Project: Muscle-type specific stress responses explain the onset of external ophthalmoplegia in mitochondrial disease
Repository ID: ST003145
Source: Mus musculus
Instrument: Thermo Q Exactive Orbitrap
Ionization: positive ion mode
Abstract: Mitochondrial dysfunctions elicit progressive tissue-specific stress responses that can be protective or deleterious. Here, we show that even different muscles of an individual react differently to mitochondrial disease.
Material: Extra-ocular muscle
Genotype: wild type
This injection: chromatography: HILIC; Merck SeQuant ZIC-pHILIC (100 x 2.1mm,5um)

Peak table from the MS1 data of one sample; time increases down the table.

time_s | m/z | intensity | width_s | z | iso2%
172 | 215.978 | 9.7e5 | 12 | - | -
172 | 160.097 | 5.9e5 | 19 | - | -
172 | 289.176 | 5.9e5 | 7 | - | -
172 | 278.233 | 5.2e5 | 8 | - | -
172 | 196.154 | 5.1e5 | 20 | - | -
172 | 251.149 | 4.9e5 | 28 | - | -
172 | 91.075 | 4.5e5 | 5 | - | -
172 | 170.154 | 4.4e5 | 22 | - | -
172 | 157.122 | 4.3e5 | 16 | - | -
172 | 168.138 | 4.2e5 | 14 | - | -
173 | 439.229 | 8.5e5 | 5 | - | -
173 | 284.207 | 7.9e5 | 6 | - | -
173 | 218.102 | 4.6e5 | 13 | - | -
173 | 233.005 | 4.5e5 | 6 | - | -
173 | 148.076 | 4.4e5 | 15 | - | -
173 | 196.133 | 4.3e5 | 21 | - | -
173 | 199.108 | 3.8e5 | 12 | - | -
173 | 124.087 | 3.6e5 | 31 | - | -
175 | 152.084 | 2.0e6 | 9 | - | -
175 | 159.102 | 1.3e6 | 12 | - | -
175 | 238.157 | 1.1e6 | 12 | - | -
175 | 238.144 | 8.3e5 | 15 | - | -
175 | 220.154 | 8.3e5 | 9 | - | -
175 | 186.185 | 7.2e5 | 8 | - | -
175 | 134.073 | 6.9e5 | 8 | - | -
175 | 154.081 | 6.3e5 | 12 | - | -
175 | 196.097 | 6.0e5 | 24 | - | -
175 | 211.096 | 5.8e5 | 28 | - | -
175 | 217.155 | 4.8e5 | 8 | - | -
175 | 250.128 | 4.7e5 | 15 | - | -
175 | 294.191 | 3.5e5 | 7 | - | -
175 | 240.123 | 3.2e5 | 14 | - | -
176 | 193.157 | 1.9e6 | 6 | - | -
176 | 358.207 | 1.7e6 | 6 | - | -
176 | 138.091 | 1.7e6 | 23 | - | -
176 | 221.170 | 1.2e6 | 14 | 2 | -
176 | 356.183 | 1.0e6 | 9 | - | -
176 | 248.141 | 1.0e6 | 9 | - | -
176 | 143.107 | 9.5e5 | 20 | - | -
176 | 182.118 | 9.3e5 | 10 | - | -
176 | 296.170 | 8.6e5 | 9 | - | -
176 | 361.197 | 7.5e5 | 10 | - | -
176 | 393.223 | 5.9e5 | 5 | - | -
176 | 211.144 | 5.6e5 | 16 | - | -
176 | 246.134 | 5.2e5 | 26 | - | -
176 | 280.175 | 5.2e5 | 6 | - | -
176 | 193.107 | 4.9e5 | 23 | - | -
176 | 263.139 | 4.8e5 | 5 | - | -
176 | 198.112 | 4.4e5 | 22 | - | -
176 | 294.154 | 4.0e5 | 8 | - | -
176 | 155.118 | 4.0e5 | 13 | - | -
176 | 340.259 | 3.6e5 | 7 | - | -
176 | 235.204 | 3.3e5 | 7 | - | -
176 | 107.086 | 3.2e5 | 12 | - | -
176 | 312.202 | 3.0e5 | 8 | - | -
177 | 177.112 | 1.9e6 | 7 | - | -
177 | 290.232 | 1.7e6 | 6 | - | -
177 | 253.128 | 1.6e6 | 7 | - | -
177 | 166.086 | 1.5e6 | 8 | - | -
177 | 215.139 | 1.5e6 | 6 | - | -
177 | 142.086 | 1.5e6 | 8 | - | -
177 | 238.165 | 1.4e6 | 6 | - | -
177 | 171.149 | 1.4e6 | 12 | - | -
177 | 153.091 | 1.3e6 | 8 | - | -
177 | 168.102 | 1.3e6 | 9 | - | -
177 | 240.180 | 1.3e6 | 5 | - | -
177 | 200.128 | 1.3e6 | 7 | - | -
177 | 59.049 | 1.2e6 | 9 | - | -
177 | 224.149 | 1.2e6 | 7 | - | -
177 | 207.123 | 1.1e6 | 7 | - | -
177 | 123.080 | 1.0e6 | 6 | - | -
177 | 203.139 | 9.3e5 | 9 | - | -
177 | 279.137 | 9.0e5 | 7 | - | -
177 | 156.102 | 8.9e5 | 27 | - | -
177 | 303.120 | 8.7e5 | 5 | - | -
177 | 215.091 | 8.7e5 | 7 | - | -
177 | 185.081 | 8.4e5 | 33 | - | -
177 | 227.175 | 7.3e5 | 7 | - | -
177 | 125.096 | 6.4e5 | 9 | - | -
177 | 214.050 | 6.3e5 | 5 | - | -
177 | 131.070 | 6.2e5 | 17 | - | -
177 | 185.092 | 6.2e5 | 6 | - | -
177 | 297.154 | 6.0e5 | 5 | - | -
177 | 201.123 | 6.0e5 | 6 | - | -
177 | 183.113 | 5.8e5 | 8 | - | -
177 | 319.139 | 5.6e5 | 6 | - | -
177 | 129.055 | 5.5e5 | 9 | - | -
177 | 210.112 | 5.2e5 | 26 | - | -
177 | 226.144 | 5.2e5 | 28 | - | -
177 | 391.207 | 5.1e5 | 5 | - | -
177 | 185.128 | 5.1e5 | 14 | - | -
177 | 236.149 | 5.0e5 | 10 | - | -
177 | 128.071 | 5.0e5 | 10 | - | -
177 | 237.123 | 4.9e5 | 5 | - | -
177 | 70.065 | 4.6e5 | 21 | - | -
177 | 201.160 | 4.1e5 | 5 | - | -
177 | 262.128 | 3.8e5 | 17 | - | -
177 | 213.123 | 3.6e5 | 23 | - | -
177 | 288.217 | 3.5e5 | 5 | - | -
177 | 200.092 | 2.8e5 | 12 | - | -
177 | 168.066 | 2.1e5 | 12 | - | -
178 | 144.066 | 2.0e6 | 6 | - | -
178 | 186.112 | 1.9e6 | 16 | - | -
178 | 127.075 | 1.8e6 | 8 | - | -
178 | 152.128 | 1.5e6 | 7 | - | -
178 | 144.102 | 1.2e6 | 23 | - | -
178 | 124.076 | 1.1e6 | 15 | - | -
178 | 182.048 | 1.1e6 | 6 | - | -
178 | 137.060 | 1.1e6 | 8 | - | -
178 | 116.107 | 1.0e6 | 12 | - | -
178 | 145.086 | 8.6e5 | 8 | - | -
178 | 95.085 | 8.4e5 | 22 | - | -
178 | 247.117 | 8.1e5 | 7 | - | -
178 | 81.070 | 7.8e5 | 8 | - | -
178 | 238.128 | 7.4e5 | 8 | - | -
178 | 172.097 | 7.3e5 | 16 | - | -
178 | 162.058 | 7.2e5 | 6 | - | -
178 | 85.065 | 7.2e5 | 26 | - | -
178 | 74.060 | 6.7e5 | 31 | - | -
178 | 152.071 | 6.3e5 | 7 | - | -
178 | 282.115 | 5.9e5 | 5 | - | -
178 | 280.139 | 5.7e5 | 13 | - | -
178 | 154.123 | 5.2e5 | 10 | - | -
178 | 194.081 | 5.2e5 | 6 | - | -
178 | 192.069 | 5.1e5 | 6 | - | -
178 | 200.139 | 4.9e5 | 3 | - | -
178 | 149.074 | 4.7e5 | 7 | - | -
178 | 285.133 | 4.6e5 | 7 | - | -
178 | 205.107 | 4.4e5 | 22 | - | -
178 | 264.144 | 4.4e5 | 14 | - | -
178 | 143.070 | 4.3e5 | 26 | - | -
178 | 154.086 | 4.2e5 | 16 | - | -
178 | 146.081 | 4.1e5 | 42 | - | -
178 | 189.124 | 4.0e5 | 9 | - | -
178 | 257.186 | 3.7e5 | 5 | - | -
178 | 159.121 | 3.6e5 | 14 | - | -
178 | 178.086 | 3.3e5 | 12 | - | -
178 | 141.102 | 3.3e5 | 8 | - | -
179 | 100.076 | 2.0e6 | 21 | - | -
179 | 129.091 | 1.7e6 | 13 | - | -
179 | 210.149 | 8.8e5 | 43 | - | -
179 | 131.082 | 3.9e5 | 6 | - | -
179 | 180.065 | 3.7e5 | 6 | - | -
180 | 233.186 | 3.6e5 | 10 | - | -
180 | 130.050 | 2.7e5 | 23 | - | -
180 | 140.071 | 2.3e5 | 7 | - | -
182 | 148.043 | 5.9e5 | 9 | - | -
182 | 148.060 | 5.1e5 | 23 | - | -
182 | 210.080 | 4.6e5 | 12 | - | -
182 | 158.081 | 3.4e5 | 34 | - | -
183 | 336.157 | 2.5e5 | 12 | - | -
184 | 139.018 | 2.7e5 | 35 | - | -
184 | 153.127 | 2.6e5 | 17 | - | -
184 | 210.105 | 1.8e5 | 5 | - | -
185 | 343.172 | 1.7e6 | 13 | 1 | 11
185 | 336.070 | 4.9e5 | 13 | - | -
185 | 82.065 | 3.0e5 | 24 | - | -
185 | 383.399 | 1.8e5 | 12 | - | -
185 | 118.091 | 1.7e5 | 13 | - | -
185 | 126.091 | 1.7e5 | 13 | - | -
185 | 234.170 | 1.3e5 | 18 | - | -
186 | 226.084 | 1.4e6 | 36 | - | -
186 | 322.141 | 9.9e5 | 16 | - | -
186 | 132.102 | 8.6e5 | 68 | - | -
186 | 176.092 | 8.0e5 | 15 | - | -
186 | 401.177 | 5.7e5 | 14 | - | -
186 | 129.110 | 4.1e5 | 21 | - | -
186 | 254.115 | 4.0e5 | 35 | - | -
186 | 123.057 | 1.8e5 | 6 | - | -
186 | 320.096 | 1.6e5 | 8 | - | -
187 | 102.091 | 1.1e6 | 35 | - | -
187 | 275.142 | 4.7e5 | 17 | - | -
187 | 116.071 | 4.5e5 | 61 | - | -
187 | 172.116 | 3.8e5 | 35 | - | -
187 | 134.081 | 3.7e5 | 22 | - | -
187 | 162.112 | 2.9e5 | 21 | - | -
187 | 419.315 | 2.6e5 | 19 | - | -
187 | 164.092 | 1.5e5 | 25 | - | -
189 | 195.088 | 1.7e5 | 23 | - | -
189 | 145.097 | 1.6e5 | 43 | - | -
189 | 166.094 | 1.4e5 | 20 | - | -
189 | 208.154 | 1.4e5 | 36 | - | -
189 | 261.217 | 1.2e5 | 10 | - | -
190 | 136.076 | 4.0e5 | 28 | - | -
190 | 123.040 | 2.3e5 | 23 | - | -
190 | 224.186 | 1.7e5 | 20 | - | -
190 | 181.072 | 1.6e5 | 26 | - | -
191 | 298.097 | 8.0e5 | 19 | - | -
191 | 159.065 | 3.9e5 | 17 | - | -
191 | 146.980 | 2.3e5 | 30 | - | -
191 | 257.134 | 1.9e5 | 13 | - | -
192 | 110.060 | 4.8e5 | 41 | - | -
192 | 149.117 | 2.7e5 | 32 | - | -
192 | 113.107 | 2.7e5 | 32 | - | -
192 | 90.091 | 2.4e5 | 21 | - | -
192 | 133.076 | 2.1e5 | 25 | - | -
192 | 192.173 | 1.9e5 | 15 | - | -
192 | 217.118 | 1.7e5 | 5 | - | -
192 | 97.991 | 1.7e5 | 13 | - | -
192 | 236.212 | 1.3e5 | 12 | - | -
192 | 105.091 | 1.2e5 | 19 | - | -
192 | 155.081 | 9.8e4 | 13 | - | -
193 | 214.091 | 5.6e5 | 44 | - | -
193 | 150.113 | 5.0e5 | 29 | - | -
193 | 158.154 | 4.9e5 | 67 | - | -
193 | 125.071 | 2.6e5 | 41 | - | -
193 | 139.050 | 2.0e5 | 15 | - | -
193 | 361.197 | 1.7e5 | 12 | - | -
193 | 275.196 | 1.2e5 | 12 | - | -
194 | 244.154 | 2.1e5 | 25 | - | -
196 | 86.060 | 5.5e5 | 47 | - | -
196 | 61.040 | 3.7e5 | 65 | - | -
196 | 358.207 | 3.1e5 | 19 | - | -
196 | 340.259 | 1.5e5 | 21 | - | -
196 | 70.073 | 1.4e5 | 8 | - | -
196 | 195.138 | 1.2e5 | 11 | - | -
196 | 247.173 | 1.0e5 | 8 | - | -
197 | 225.132 | 1.7e5 | 33 | - | -
197 | 143.082 | 1.3e5 | 49 | - | -
197 | 354.214 | 1.3e5 | 6 | - | -
199 | 383.399 | 1.2e5 | 9 | - | -
200 | 114.066 | 1.6e6 | 119 | - | -
200 | 59.061 | 1.5e6 | 62 | - | -
200 | 115.123 | 2.1e5 | 23 | - | -
200 | 118.082 | 1.7e5 | 27 | - | -
200 | 209.068 | 1.5e5 | 26 | - | -
200 | 164.067 | 1.3e5 | 20 | - | -
200 | 120.091 | 1.1e5 | 11 | - | -
201 | 224.128 | 1.2e6 | 57 | - | -
201 | 194.085 | 1.1e6 | 34 | - | -
201 | 250.051 | 5.8e5 | 44 | - | -
201 | 72.081 | 4.1e5 | 51 | - | -
201 | 234.077 | 3.7e5 | 54 | - | -
201 | 205.143 | 1.9e5 | 64 | - | -
201 | 221.671 | 1.6e5 | 37 | - | -
201 | 393.223 | 1.3e5 | 22 | - | -
201 | 210.197 | 1.2e5 | 13 | - | -
201 | 160.076 | 1.1e5 | 9 | - | -
201 | 215.158 | 9.8e4 | 5 | - | -
203 | 151.075 | 6.9e5 | 19 | - | -
203 | 214.050 | 3.7e5 | 15 | - | -
203 | 169.076 | 2.1e5 | 29 | - | -
203 | 182.165 | 1.6e5 | 23 | - | -
203 | 137.071 | 1.6e5 | 59 | - | -
203 | 227.128 | 1.5e5 | 25 | - | -
203 | 299.258 | 1.3e5 | 23 | - | -
203 | 59.073 | 1.3e5 | 36 | - | -
203 | 280.139 | 1.1e5 | 27 | - | -
203 | 171.076 | 1.1e5 | 9 | - | -
204 | 140.143 | 1.1e5 | 32 | - | -
205 | 192.169 | 3.1e5 | 14 | - | -
205 | 139.123 | 2.6e5 | 40 | - | -
205 | 245.138 | 1.3e5 | 23 | - | -
206 | 192.152 | 2.9e5 | 5 | - | -
206 | 170.089 | 2.1e5 | 20 | - | -
206 | 157.097 | 1.8e5 | 52 | - | -
206 | 209.078 | 1.2e5 | 7 | - | -
206 | 213.112 | 1.1e5 | 22 | - | -
206 | 64.016 | 1.0e5 | 16 | - | -
207 | 182.048 | 3.6e5 | 16 | - | -
207 | 205.126 | 2.5e5 | 7 | - | -
207 | 184.097 | 1.8e5 | 26 | - | -
207 | 181.034 | 1.3e5 | 16 | - | -
207 | 186.058 | 1.1e5 | 12 | - | -
207 | 330.191 | 1.1e5 | 15 | - | -
207 | 147.065 | 1.1e5 | 13 | - | -
208 | 188.100 | 1.7e5 | 14 | - | -
208 | 290.160 | 9.8e4 | 25 | - | -
210 | 220.218 | 2.9e5 | 27 | - | -
210 | 149.074 | 1.7e5 | 28 | - | -
210 | 402.212 | 1.5e5 | 19 | - | -
210 | 257.186 | 1.4e5 | 16 | - | -
210 | 280.175 | 1.3e5 | 22 | - | -
210 | 285.133 | 1.3e5 | 13 | - | -
210 | 225.053 | 1.2e5 | 11 | - | -
210 | 210.197 | 1.1e5 | 23 | - | -
210 | 213.123 | 1.0e5 | 29 | - | -
210 | 118.123 | 9.9e4 | 53 | - | -
211 | 56.050 | 2.8e5 | 63 | - | -
211 | 303.120 | 1.8e5 | 18 | - | -
211 | 261.127 | 1.7e5 | 32 | - | -
211 | 175.108 | 1.6e5 | 14 | - | -
211 | 279.159 | 1.5e5 | 25 | - | -
211 | 219.209 | 1.1e5 | 34 | - | -
211 | 157.134 | 1.1e5 | 32 | - | -
212 | 255.065 | 2.7e5 | 21 | - | -
212 | 187.144 | 1.8e5 | 16 | - | -
212 | 378.071 | 1.6e5 | 22 | - | -
212 | 181.034 | 1.2e5 | 7 | - | -
212 | 199.037 | 1.1e5 | 19 | - | -
212 | 118.091 | 9.5e4 | 7 | - | -
213 | 200.139 | 2.1e5 | 28 | - | -
213 | 312.202 | 1.4e5 | 21 | - | -
213 | 161.117 | 1.3e5 | 25 | - | -
213 | 208.133 | 1.2e5 | 29 | - | -
213 | 267.145 | 1.1e5 | 27 | - | -
213 | 256.165 | 1.0e5 | 11 | - | -
213 | 323.089 | 1.0e5 | 9 | - | -
214 | 182.029 | 1.1e6 | 41 | 1 | -
214 | 123.050 | 6.9e5 | 18 | - | -
214 | 176.165 | 3.0e5 | 23 | - | -
214 | 210.185 | 1.3e5 | 32 | - | -
214 | 113.071 | 1.1e5 | 35 | - | -
214 | 264.124 | 1.0e5 | 15 | - | -
214 | 388.342 | 1.0e5 | 21 | - | -
215 | 201.109 | 4.4e5 | 22 | - | -
215 | 95.060 | 1.6e5 | 47 | - | -
215 | 153.101 | 1.4e5 | 8 | - | -
215 | 181.018 | 1.4e5 | 25 | - | -
215 | 217.084 | 1.4e5 | 15 | - | -
215 | 275.196 | 1.2e5 | 14 | - | -
215 | 117.102 | 1.2e5 | 42 | - | -
217 | 123.049 | 4.2e5 | 5 | - | -
217 | 99.044 | 2.3e5 | 47 | - | -
217 | 302.160 | 1.2e5 | 32 | - | -
217 | 215.091 | 1.1e5 | 8 | - | -
217 | 109.101 | 1.0e5 | 14 | - | -
218 | 123.091 | 2.7e5 | 37 | - | -
218 | 202.169 | 2.0e5 | 6 | - | -
218 | 192.150 | 1.8e5 | 11 | - | -
218 | 149.023 | 1.6e5 | 41 | - | -
218 | 420.162 | 1.0e5 | 13 | - | -
219 | 303.074 | 9.2e5 | 20 | 1 | -
219 | 245.100 | 3.0e5 | 30 | - | -
219 | 195.077 | 2.1e5 | 25 | - | -
219 | 227.212 | 1.4e5 | 36 | - | -
219 | 136.039 | 1.1e5 | 30 | - | -
219 | 114.055 | 1.1e5 | 35 | - | -
220 | 123.051 | 1.1e6 | 19 | - | -
220 | 123.061 | 7.7e5 | 28 | - | -
220 | 136.022 | 4.1e5 | 124 | - | -
220 | 123.063 | 3.0e5 | 39 | - | -
220 | 123.018 | 2.7e5 | 6 | - | -
220 | 194.081 | 1.4e5 | 30 | - | -
220 | 132.077 | 1.3e5 | 7 | - | -
220 | 248.186 | 9.9e4 | 7 | - | -
221 | 248.222 | 3.5e5 | 41 | - | -
221 | 200.201 | 2.1e5 | 46 | - | -
221 | 149.081 | 1.7e5 | 62 | - | -
221 | 182.139 | 1.1e5 | 13 | - | -
221 | 164.092 | 9.9e4 | 15 | - | -
221 | 131.162 | 9.6e4 | 39 | - | -
223 | 123.059 | 1.0e6 | 30 | - | -
223 | 81.045 | 4.9e5 | 217 | - | -
223 | 123.046 | 1.9e5 | 21 | - | -
223 | 132.066 | 1.1e5 | 35 | - | -
224 | 90.055 | 5.3e5 | 69 | - | -
224 | 222.170 | 1.2e5 | 16 | - | -
224 | 230.139 | 1.2e5 | 22 | - | -
224 | 136.112 | 1.0e5 | 27 | - | -
225 | 69.045 | 1.8e6 | 5 | - | -
225 | 123.051 | 1.3e6 | 19 | - | -
225 | 82.053 | 1.3e6 | 9 | - | -
225 | 96.044 | 6.1e5 | 43 | - | -
225 | 243.088 | 5.4e5 | 39 | - | -
225 | 329.005 | 4.1e5 | 68 | - | -
225 | 123.019 | 3.0e5 | 18 | - | -
225 | 119.060 | 2.2e5 | 39 | - | -
225 | 212.118 | 1.8e5 | 60 | - | -
225 | 140.071 | 1.8e5 | 23 | - | -
226 | 80.049 | 6.3e5 | 42 | - | -
226 | 265.070 | 1.0e5 | 21 | - | -
228 | 204.187 | 2.8e5 | 12 | - | -
228 | 174.022 | 1.6e5 | 33 | - | -
228 | 246.219 | 1.4e5 | 20 | - | -
230 | 123.064 | 2.0e5 | 26 | - | -
230 | 123.068 | 1.6e5 | 38 | - | -
231 | 148.097 | 1.5e6 | 15 | - | -
232 | 327.008 | 3.9e5 | 69 | - | -
232 | 106.029 | 1.5e5 | 23 | - | -
232 | 361.186 | 1.1e5 | 16 | - | -
232 | 239.128 | 1.0e5 | 16 | - | -
232 | 285.133 | 1.0e5 | 21 | - | -
232 | 332.185 | 1.0e5 | 33 | - | -
233 | 123.092 | 3.0e5 | 21 | - | -
233 | 371.315 | 1.6e5 | 55 | - | -
233 | 123.080 | 1.2e5 | 6 | - | -
233 | 202.256 | 9.9e4 | 12 | - | -
234 | 204.196 | 1.6e5 | 21 | - | -
234 | 246.134 | 9.9e4 | 18 | - | -
235 | 123.052 | 1.9e6 | 5 | - | -
235 | 196.170 | 7.3e5 | 36 | 1 | -
237 | 123.060 | 1.0e6 | 41 | - | -
238 | 166.107 | 3.1e5 | 60 | - | -
238 | 62.060 | 1.7e5 | 6 | - | -
238 | 246.218 | 1.6e5 | 12 | - | -
238 | 187.108 | 1.3e5 | 27 | - | -
238 | 171.138 | 1.2e5 | 45 | - | -
238 | 67.029 | 1.1e5 | 26 | - | -
239 | 273.189 | 3.5e5 | 30 | - | -
239 | 123.042 | 2.2e5 | 25 | - | -
239 | 131.090 | 1.5e5 | 55 | - | -
240 | 104.071 | 1.2e6 | 9 | - | -
240 | 123.018 | 2.4e5 | 12 | - | -
240 | 209.067 | 1.2e5 | 26 | - | -
241 | 193.134 | 2.0e5 | 48 | - | -
241 | 95.024 | 9.5e4 | 12 | - | -
242 | 249.063 | 2.1e5 | 13 | - | -
244 | 111.055 | 1.1e5 | 23 | - | -
245 | 228.232 | 1.3e5 | 56 | - | -
